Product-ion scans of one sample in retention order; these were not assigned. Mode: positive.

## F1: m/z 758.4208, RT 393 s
758.4264 ... 111 | 490.1837 ... 83 | 489.2485 ... 96 | 489.1810 ... 311 |
467.2025 ... 146 | 450.1921 ... 102 | 449.1932 ... 545 | 293.1873 ... 95 |
293.1272 ... 95 | 287.1803 ... 155 | 243.1507 ... 108 | 221.1386 ... 226 |
199.1258 ... 191 | 177.1129 ... 537 | 155.0981 ... 87 | 133.0853 ... 999 |
124.0801 ... 86 | 111.0708 ... 104

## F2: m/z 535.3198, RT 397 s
521.1202 ... 53 | 467.2002 ... 61 | 449.1905 ... 127 | 265.1662 ... 137 |
243.1515 ... 226 | 221.1380 ... 336 | 199.1251 ... 323 | 190.1191 ... 56 |
177.1121 ... 775 | 168.1063 ... 104 | 155.0985 ... 577 | 146.0934 ... 263 |
134.0884 ... 66 | 133.0854 ... 999 | 131.0697 ... 100 | 124.0799 ... 336 |
117.0898 ... 59 | 102.0662 ... 339

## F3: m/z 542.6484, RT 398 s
309.1918 ... 100 | 287.1687 ... 105 | 265.1633 ... 129 | 254.1433 ... 87 |
232.1296 ... 235 | 221.1399 ... 241 | 210.1149 ... 153 | 199.1246 ... 216 |
188.1031 ... 310 | 177.1121 ... 524 | 168.1059 ... 96 | 166.0900 ... 298 |
155.0989 ... 220 | 146.0933 ... 202 | 144.0763 ... 306 | 133.0852 ... 999 |
124.0797 ... 337 | 102.0659 ... 196

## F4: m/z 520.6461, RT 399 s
518.7592 ... 209 | 518.2162 ... 380 | 517.2210 ... 870 | 503.1071 ... 415 |
485.3015 ... 147 | 474.2196 ... 196 | 449.1930 ... 201 | 442.3051 ... 196 |
349.2047 ... 249 | 232.1322 ... 226 | 221.1381 ... 333 | 199.1277 ... 286 |
177.1113 ... 813 | 155.0989 ... 298 | 146.0922 ... 440 | 133.0853 ... 999 |
124.0796 ... 527 | 102.0660 ... 572

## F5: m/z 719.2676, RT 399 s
716.8908 ... 104 | 489.1826 ... 141 | 487.1845 ... 206 | 486.6780 ... 399 |
486.1749 ... 712 | 467.2081 ... 110 | 449.1920 ... 293 | 415.2538 ... 114 |
283.1729 ... 107 | 265.1635 ... 125 | 177.1125 ... 673 | 175.0963 ... 110 |
167.0866 ... 149 | 155.0986 ... 107 | 133.0857 ... 999 | 131.0692 ... 212 |
124.0788 ... 202 | 102.0668 ... 117

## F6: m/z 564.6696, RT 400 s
309.1899 ... 58 | 287.1771 ... 40 | 265.1649 ... 183 | 243.1511 ... 221 |
221.1382 ... 423 | 199.1253 ... 314 | 177.1124 ... 663 | 168.1071 ... 101 |
166.0909 ... 39 | 155.0987 ... 456 | 146.0932 ... 212 | 144.0764 ... 39 |
134.0888 ... 47 | 133.0853 ... 999 | 131.0695 ... 40 | 124.0800 ... 309 |
117.0895 ... 64 | 102.0666 ... 320

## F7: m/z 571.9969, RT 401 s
276.1570 ... 141 | 265.1657 ... 147 | 254.1426 ... 143 | 243.1500 ... 180 |
232.1288 ... 168 | 221.1387 ... 306 | 210.1160 ... 245 | 199.1251 ... 238 |
188.1035 ... 343 | 177.1122 ... 542 | 168.1070 ... 122 | 166.0901 ... 388 |
155.0989 ... 226 | 146.0931 ... 217 | 144.0760 ... 426 | 133.0851 ... 999 |
124.0797 ... 281 | 102.0664 ... 223

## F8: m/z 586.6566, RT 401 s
586.6587 ... 902 | 585.0043 ... 116 | 276.1548 ... 129 | 265.1647 ... 150 |
254.1431 ... 147 | 232.1294 ... 219 | 221.1381 ... 320 | 210.1164 ... 219 |
199.1246 ... 192 | 188.1030 ... 391 | 177.1120 ... 654 | 166.0901 ... 451 |
155.0987 ... 175 | 146.0934 ... 210 | 144.0763 ... 368 | 133.0854 ... 999 |
124.0799 ... 280 | 102.0665 ... 160

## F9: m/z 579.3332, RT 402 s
309.1908 ... 65 | 265.1645 ... 167 | 243.1518 ... 213 | 221.1384 ... 360 |
199.1252 ... 294 | 188.1028 ... 59 | 177.1118 ... 651 | 175.0961 ... 45 |
168.1067 ... 114 | 166.0897 ... 62 | 155.0984 ... 463 | 146.0931 ... 164 |
144.0762 ... 53 | 133.0852 ... 999 | 131.0697 ... 62 | 124.0801 ... 343 |
117.0898 ... 61 | 102.0662 ... 280

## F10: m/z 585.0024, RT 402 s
276.1553 ... 120 | 265.1648 ... 130 | 254.1423 ... 209 | 243.1499 ... 147 |
232.1293 ... 217 | 221.1382 ... 349 | 210.1156 ... 273 | 199.1253 ... 221 |
188.1024 ... 384 | 177.1124 ... 632 | 168.1069 ... 108 | 166.0902 ... 456 |
155.0987 ... 252 | 146.0937 ... 169 | 144.0759 ... 455 | 133.0853 ... 999 |
124.0801 ... 292 | 102.0663 ... 218

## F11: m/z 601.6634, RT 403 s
601.6686 ... 999 | 599.6785 ... 114 | 265.1646 ... 134 | 254.1427 ... 137 |
243.1509 ... 157 | 232.1291 ... 263 | 221.1385 ... 282 | 210.1165 ... 310 |
199.1245 ... 191 | 188.1031 ... 342 | 177.1120 ... 522 | 166.0899 ... 381 |
155.0988 ... 216 | 146.0930 ... 155 | 144.0765 ... 441 | 133.0854 ... 914 |
124.0800 ... 248 | 102.0665 ... 195

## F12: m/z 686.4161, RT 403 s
686.4227 ... 666 | 684.4219 ... 164 | 683.8009 ... 149 | 683.4147 ... 304 |
636.6743 ... 135 | 556.8480 ... 130 | 556.3488 ... 176 | 388.2550 ... 367 |
275.1714 ... 118 | 233.1659 ... 181 | 177.1126 ... 250 | 155.0967 ... 203 |
137.0578 ... 113 | 133.0846 ... 999 | 131.0705 ... 159 | 120.0788 ... 277 |
102.0662 ... 149 | 95.0497 ... 118

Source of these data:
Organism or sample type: Photorhabdus or Xenorhabdus
Acquired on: impact
Preparation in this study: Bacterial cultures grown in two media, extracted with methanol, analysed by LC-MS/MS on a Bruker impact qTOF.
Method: Bruker impact qTOF LC-MS/MS
Extract: methanol
Material: bacterial culture extract
Dataset: PhotoXeno Thai screen
